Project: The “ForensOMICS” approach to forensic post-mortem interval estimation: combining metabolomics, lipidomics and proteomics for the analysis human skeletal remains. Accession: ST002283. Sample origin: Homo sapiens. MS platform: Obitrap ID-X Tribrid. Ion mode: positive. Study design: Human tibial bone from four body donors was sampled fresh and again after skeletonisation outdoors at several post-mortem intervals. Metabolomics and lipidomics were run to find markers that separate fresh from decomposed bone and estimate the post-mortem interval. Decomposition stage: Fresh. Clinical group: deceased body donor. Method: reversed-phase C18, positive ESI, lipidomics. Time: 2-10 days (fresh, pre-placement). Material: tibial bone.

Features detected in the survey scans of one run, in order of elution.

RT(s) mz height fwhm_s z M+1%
536 741.6443 1.8e6 5 1 21
537 802.6577 2.4e6 11 1 64
537 898.7158 1.3e6 12 - -
537 827.6387 8.3e5 9 - -
537 513.3887 6.0e5 12 - -
537 836.6665 8.2e5 5 - -
537 901.6277 6.3e5 9 - -
538 793.6759 3.4e6 14 - -
538 817.6773 2.2e6 7 - -
538 726.6261 1.8e6 6 1 51
538 957.7839 1.7e6 16 - -
538 887.6112 5.9e5 6 - -
538 843.5839 5.9e5 3 - -
538 1034.8220 5.8e5 20 - -
538 878.6420 5.2e5 13 - -
538 1008.8064 1.4e6 26 - -
538 1007.7955 1.0e6 40 - -
538 884.7578 9.8e5 20 - -
538 1032.8064 7.4e5 9 - -
538 949.7156 6.3e5 12 1 87
540 910.7731 3.0e6 10 1 60
540 982.7922 3.0e6 23 1 64
540 758.2236 9.1e5 4 - -
540 711.5987 8.4e5 10 - -
540 1010.8195 5.2e5 29 - -
540 744.6369 1.8e6 5 1 51
540 736.6112 1.8e6 13 - -
540 810.6489 9.8e5 5 - -
540 1030.7929 8.7e5 24 - -
540 759.2244 7.8e5 5 - -
541 728.6421 2.8e6 4 1 41
541 885.7620 5.3e5 18 - -
542 1140.8217 6.4e5 22 - -
542 1184.8482 5.7e5 18 - -
542 843.5855 5.5e5 3 - -
542 914.7632 2.3e6 23 - -
542 762.6273 2.0e6 12 1 56
542 710.5953 1.5e6 11 - -
542 828.6751 1.2e6 8 1 75
542 820.6007 5.7e5 8 - -
543 929.7627 2.5e6 10 - -
543 852.6934 2.3e6 8 - -
543 987.7694 1.4e6 34 - -
543 937.7916 1.0e6 5 - -
543 737.6149 9.2e5 11 - -
543 880.7203 7.9e5 8 - -
543 857.7518 7.1e5 18 - -
543 773.5923 7.0e5 5 - -
544 1009.8109 7.0e5 22 - -
544 882.7646 3.3e6 9 1 34
544 783.6897 2.1e6 4 - -
544 1169.8563 7.0e5 43 - -
544 858.6853 5.9e5 5 - -
544 759.6476 5.7e5 6 - -
544 863.7186 5.3e5 9 - -
545 799.6075 1.1e6 4 1 41
545 889.7420 6.5e5 7 - -
545 786.6701 6.0e5 17 - -
546 808.7030 2.1e6 2 - -
546 838.7085 1.9e6 13 1 37
546 936.7883 1.8e6 10 - -
546 1002.8340 5.5e5 17 - -
546 557.9168 5.4e5 14 - -
547 662.5740 1.3e6 6 1 44
547 759.6141 8.4e5 15 1 59
548 942.7909 3.3e6 18 - -
548 988.7822 3.2e6 68 - -
548 750.6271 1.5e6 11 - -
548 744.6377 1.5e6 5 - -
548 954.8244 1.4e6 7 - -
548 1015.8022 8.4e5 26 - -
548 577.5208 3.5e6 6 1 43
548 548.5059 8.3e5 5 - -
549 798.6808 3.5e6 18 - -
549 816.6755 3.4e6 11 - -
549 739.6302 2.7e6 10 - -
549 728.6424 2.6e6 5 1 46
549 617.5138 1.1e6 4 - -
549 771.6154 5.9e5 8 - -
549 595.5317 5.8e5 5 - -
549 778.5497 5.7e5 15 - -
549 761.6292 5.4e5 21 - -
550 843.7090 1.2e6 8 - -
550 761.5917 8.1e5 4 - -
551 788.6444 1.1e6 7 - -
551 641.5848 5.3e5 5 - -
551 828.7039 7.5e5 11 - -
552 621.5469 1.6e6 4 1 29
552 643.5291 1.0e6 6 1 67
552 509.3856 8.5e5 4 - -
552 666.6051 1.1e6 5 1 58
552 737.6307 9.8e5 4 - -
552 763.6482 8.1e5 4 - -
553 815.7001 3.0e6 5 - -
554 698.6104 1.2e6 5 1 61
554 941.7067 9.4e5 4 - -
555 996.8038 1.9e6 8 1 72
555 915.7691 1.6e6 22 - -
555 1024.8361 1.1e6 13 1 50
555 799.5600 9.8e5 8 - -
555 943.7950 8.7e5 19 - -
555 901.6279 8.4e5 4 - -
555 873.7489 7.6e5 14 - -
555 773.6285 7.4e5 19 - -
555 854.7090 2.1e6 10 1 50
555 1022.8250 1.7e6 11 - -
555 1014.7982 1.1e6 41 - -
555 967.7214 1.1e6 7 - -
555 756.5367 6.6e5 6 - -
555 869.6875 5.4e5 10 - -
555 665.5928 5.3e5 7 - -
555 533.7200 5.2e5 6 - -
555 1001.7637 5.2e5 6 - -
556 789.6864 3.1e6 5 1 49
557 834.6834 3.5e6 14 1 52
557 871.7400 2.7e6 21 - -
557 827.7063 1.8e6 6 - -
557 1023.8284 1.1e6 12 - -
557 845.7198 1.0e6 17 - -
557 493.3907 1.0e6 13 - -
557 863.7191 9.6e5 14 - -
557 664.5894 9.0e5 6 - -
557 970.8218 8.1e5 8 - -
557 728.6044 6.7e5 3 - -
557 780.6360 5.6e5 8 - -
557 578.5881 1.2e6 5 1 50
557 813.6629 9.8e5 9 - -
558 754.6208 3.0e6 5 1 46
558 890.7471 1.4e6 19 - -
558 1050.8547 8.2e5 8 - -
558 889.7401 7.9e5 5 - -
559 753.6452 2.1e6 14 - -
559 576.5732 2.0e6 4 1 44
559 870.7326 1.6e6 25 - -
559 862.7152 1.6e6 20 - -
559 1016.8133 1.5e6 53 - -
559 943.7327 1.5e6 22 - -
559 969.7408 1.4e6 14 - -
560 917.7278 1.5e6 13 - -
560 1136.8056 6.8e5 4 1 67
560 576.4131 5.3e5 8 - -
561 628.6046 1.7e6 5 1 43
562 916.7251 2.5e6 14 - -
563 856.7053 2.0e6 10 1 47
563 602.5889 1.2e6 6 1 53
563 1017.8168 9.5e5 21 - -
563 712.5098 9.0e5 3 - -
563 839.6775 7.5e5 13 - -
563 740.6054 7.3e5 10 1 48
563 829.6554 7.1e5 4 - -
563 513.3887 6.7e5 14 - -
563 654.5686 5.1e5 6 - -
565 740.6418 3.6e6 10 - -
565 884.7356 1.2e6 11 1 61
567 888.7346 1.8e6 19 - -
567 959.7569 1.1e6 2 - -
567 1048.8401 8.3e5 6 - -
567 997.7885 6.9e5 5 - -
567 757.6379 6.1e5 9 - -
567 1140.8216 6.0e5 20 - -
567 467.3754 5.2e5 13 - -
567 971.7744 3.1e6 17 - -
567 883.7022 2.5e6 12 - -
567 741.6451 1.6e6 10 - -
567 787.6463 1.4e6 6 - -
567 1034.8597 9.4e5 34 1 76
567 775.6462 1.1e6 5 - -
567 815.6763 1.0e6 6 - -
567 802.6593 7.4e5 10 - -
567 943.7501 7.1e5 4 - -
567 858.6039 7.0e5 3 - -
567 557.9164 6.5e5 8 - -
567 716.5176 5.1e5 18 - -
569 909.7170 3.5e6 18 - -
569 809.7073 2.6e6 11 1 22
569 887.7354 2.2e6 18 - -
569 822.7145 2.1e6 11 1 38
569 855.6696 1.4e6 9 - -
569 1018.8277 1.2e6 31 - -
569 884.7053 1.0e6 13 - -
569 985.7684 8.5e5 16 - -
569 816.6396 6.2e5 10 - -
569 923.6390 5.1e5 5 - -
569 797.6275 9.8e5 9 1 53
570 832.2423 8.0e5 4 - -
570 856.6714 7.0e5 9 - -
570 654.5683 6.9e5 6 - -
571 811.6861 1.9e6 5 - -
571 771.6125 8.7e5 10 - -
571 833.2428 7.4e5 4 1 83
571 836.6973 2.5e6 6 1 65
571 773.6671 7.1e5 8 - -
571 756.5364 6.0e5 17 - -
571 742.6512 5.1e5 11 - -
572 788.6499 8.5e5 4 - -
573 1006.8295 3.5e6 21 1 68
573 974.7514 2.2e6 4 1 53
573 912.7879 1.3e6 10 1 57
573 648.6301 6.1e5 4 - -
573 954.7476 5.7e5 11 - -
573 535.9036 5.5e5 20 - -
573 881.6851 1.7e6 12 1 46
574 966.8344 2.7e6 10 1 33
574 999.8066 1.5e6 21 - -
574 1001.8212 1.3e6 31 - -
574 813.6615 1.0e6 10 - -
574 969.7712 8.8e5 16 - -
574 908.7047 8.0e5 7 - -
574 799.6433 7.8e5 3 - -
574 774.6689 5.6e5 15 - -
574 800.6880 1.0e6 12 - -
574 660.4867 1.0e6 12 - -
574 593.6000 6.4e5 6 - -
574 803.7012 5.4e5 5 - -
575 680.5843 8.1e5 8 1 52
576 635.6185 9.1e5 4 - -
576 841.7191 1.0e6 5 - -
576 772.6666 7.4e5 4 - -
576 1184.8480 5.8e5 8 - -
576 1076.8702 5.1e5 15 - -
577 563.4051 5.6e5 5 - -
577 706.5997 5.3e5 11 1 58
577 992.8500 3.1e6 12 - -
577 799.6843 2.9e6 12 - -
577 798.6819 2.6e6 8 - -
577 738.6262 8.3e5 13 1 41
577 902.6367 5.3e5 8 - -
577 727.0275 5.3e5 17 - -
579 942.7943 1.7e6 14 1 39
579 608.5993 1.5e6 5 1 38
579 756.6726 1.4e6 4 1 38
579 590.5887 6.5e5 5 - -
579 998.8036 2.3e6 24 - -
579 837.6959 1.4e6 12 - -
580 782.6883 3.6e6 6 1 63
580 993.8540 2.3e6 11 - -
580 927.8060 2.2e6 6 - -
580 1000.8174 1.9e6 35 - -
580 836.0892 1.9e6 6 - -
580 907.6998 1.8e6 10 - -
580 1018.8670 1.8e6 6 1 47
580 822.6829 1.5e6 11 - -
580 789.6606 8.8e5 10 - -
580 482.3708 5.6e5 11 - -
580 513.3886 5.6e5 13 - -
580 791.6627 5.4e5 12 - -
580 982.7859 5.3e5 9 - -
580 1026.8403 5.2e5 19 1 49
581 838.7135 3.2e6 12 - -
581 984.8097 6.3e5 13 - -
581 836.6979 2.2e6 10 - -
581 970.8216 9.7e5 14 - -
582 634.6150 1.5e6 12 - -
583 827.6772 6.5e5 16 1 74
583 985.8228 5.6e5 11 - -
583 864.7302 3.0e6 12 1 65
583 892.7607 2.9e6 17 1 56
583 844.7042 2.7e6 14 1 48
583 872.7396 1.8e6 18 - -
583 980.8478 1.5e6 5 1 58
583 1003.8369 8.3e5 19 1 76
583 801.6618 7.2e5 11 - -
584 873.7525 1.9e6 19 - -
584 758.6684 1.1e6 5 - -
585 1002.8321 1.2e6 15 - -
585 933.7145 8.3e5 14 - -
585 527.9062 6.8e5 22 - -
585 1019.8282 6.6e5 19 - -
585 696.5942 6.2e5 5 1 58
586 804.6730 1.7e6 5 1 51
586 839.7176 1.6e6 13 - -
586 605.5521 8.5e5 5 - -
586 1050.8551 7.5e5 22 - -
586 724.6256 6.0e5 6 - -
586 1032.8463 5.1e5 9 - -
588 663.4563 3.0e6 2 1 52
588 918.7384 2.4e6 3 1 71
588 680.4814 2.2e6 2 - -
588 1124.8265 1.6e6 3 1 58
588 1168.8529 1.5e6 3 1 64
588 483.4103 1.5e6 11 - -
588 948.7230 1.3e6 3 1 39
588 992.7471 1.2e6 3 - -
588 708.5146 1.2e6 2 1 35
588 816.6410 9.7e5 3 1 53
588 776.5750 9.3e5 5 - -
588 1081.8037 8.8e5 3 - -
588 601.4727 8.6e5 8 - -
588 1096.7948 8.5e5 3 - -
588 964.7154 8.4e5 2 - -
588 1140.8210 8.4e5 3 - -
588 924.1433 8.4e5 3 - -
588 876.6639 7.5e5 2 - -
588 860.6656 7.5e5 8 - -
588 672.5276 7.4e5 8 - -
588 917.7230 6.7e5 6 - -
588 788.6108 6.4e5 8 - -
588 760.5808 6.2e5 12 - -
588 577.7461 6.1e5 4 - -
588 728.5903 5.8e5 52 - -
588 920.6914 5.7e5 7 - -
588 866.1001 5.4e5 6 - -
588 996.8432 6.4e5 20 1 57
589 666.6050 1.1e6 6 1 43
589 816.6802 1.0e6 7 - -
589 944.7966 8.4e5 11 - -
590 911.8088 5.1e5 11 - -
591 916.7626 2.3e6 10 1 65
591 815.6771 1.3e6 7 - -
591 698.6100 3.6e6 4 1 49
591 965.7857 3.4e6 12 - -
591 918.7771 3.0e6 12 1 52
591 726.6413 2.3e6 4 1 49
591 817.7171 2.1e6 4 1 54
591 899.7719 2.0e6 20 1 61
591 813.7015 1.9e6 4 1 29
591 1012.8662 1.2e6 11 - -
591 875.7567 9.9e5 15 - -
591 369.3534 9.3e5 10 - -
591 505.3916 8.2e5 38 - -
591 968.7545 6.2e5 8 - -
591 1020.8412 5.8e5 26 - -
592 841.6929 2.2e6 13 1 67
592 705.0143 5.0e5 5 - -
593 632.6339 2.7e6 5 1 42
593 910.7514 1.6e6 16 - -
593 670.6130 8.3e5 4 1 62
593 1004.8504 6.0e5 5 1 51
593 656.5841 5.2e5 7 - -
593 1014.8027 9.4e5 15 - -
595 906.2606 7.4e5 6 - -
595 908.2598 5.2e5 4 1 57
595 954.7768 2.8e6 18 - -
595 820.7043 2.4e6 15 1 57
595 829.7183 1.5e6 12 - -
595 857.6856 1.0e6 15 - -
595 849.7389 9.5e5 9 - -
595 952.7628 7.2e5 14 - -
595 981.7946 6.4e5 16 - -
596 606.6192 3.1e6 5 1 60
596 644.5972 5.6e5 4 - -
597 682.5996 1.4e6 9 1 43
597 848.7352 1.4e6 20 - -
597 672.4911 7.8e5 6 - -
597 830.7216 7.6e5 7 - -
597 1036.8760 2.7e6 11 1 68
597 987.7851 1.9e6 12 - -
597 810.7195 1.7e6 21 1 50
597 1013.8009 1.4e6 11 - -
598 883.7774 1.6e6 16 1 31
598 1076.8718 5.3e5 19 1 46
598 880.6190 5.2e5 15 - -
598 883.7012 3.0e6 12 1 39
598 964.8270 7.3e5 10 - -
598 705.0137 6.4e5 3 - -
598 702.5036 6.3e5 9 - -
598 923.6386 5.7e5 10 - -
599 768.6722 1.1e6 6 1 50
599 1037.7773 6.8e5 28 - -
599 624.4576 6.2e5 9 - -
599 1050.8556 5.6e5 8 - -
600 885.7065 5.3e5 6 - -
600 594.4469 1.0e6 4 - -
602 708.6154 2.3e6 13 - -
602 801.6986 2.2e6 10 1 51
602 496.3863 1.1e6 9 - -
602 840.7292 8.0e5 8 - -
602 421.3541 5.8e5 9 - -
602 901.7779 5.5e5 28 - -
602 925.6918 5.3e5 8 - -
602 940.8183 2.7e6 10 1 71
602 910.7197 2.3e6 14 - -
602 901.6270 9.0e5 9 - -
602 844.5890 5.7e5 10 - -
604 935.7318 3.1e6 12 1 77
604 971.7900 2.4e6 15 - -
604 668.4843 6.6e5 5 - -
604 1020.8815 3.6e6 15 1 71
604 828.7179 3.3e6 15 - -
604 809.7077 1.7e6 14 - -
604 822.7185 1.6e6 11 1 56
604 638.4732 1.2e6 12 - -
604 822.0743 1.2e6 4 - -
604 904.6550 1.1e6 4 - -
604 844.7447 6.7e5 3 1 75
606 756.5366 7.5e5 14 - -
606 800.5622 6.2e5 5 - -
606 1004.8525 6.0e5 10 - -
606 964.7170 5.9e5 12 - -
606 662.6466 5.2e5 10 1 69
606 682.5998 1.5e6 5 - -
606 549.9197 7.4e5 4 - -
606 987.8424 5.4e5 12 - -
607 709.6186 9.9e5 13 1 44
607 735.6348 9.5e5 4 1 60
607 579.9298 8.9e5 14 - -
607 1022.8878 8.7e5 14 - -
607 734.6313 1.2e6 13 - -
607 792.5648 1.0e6 11 - -
607 980.8004 7.3e5 31 - -
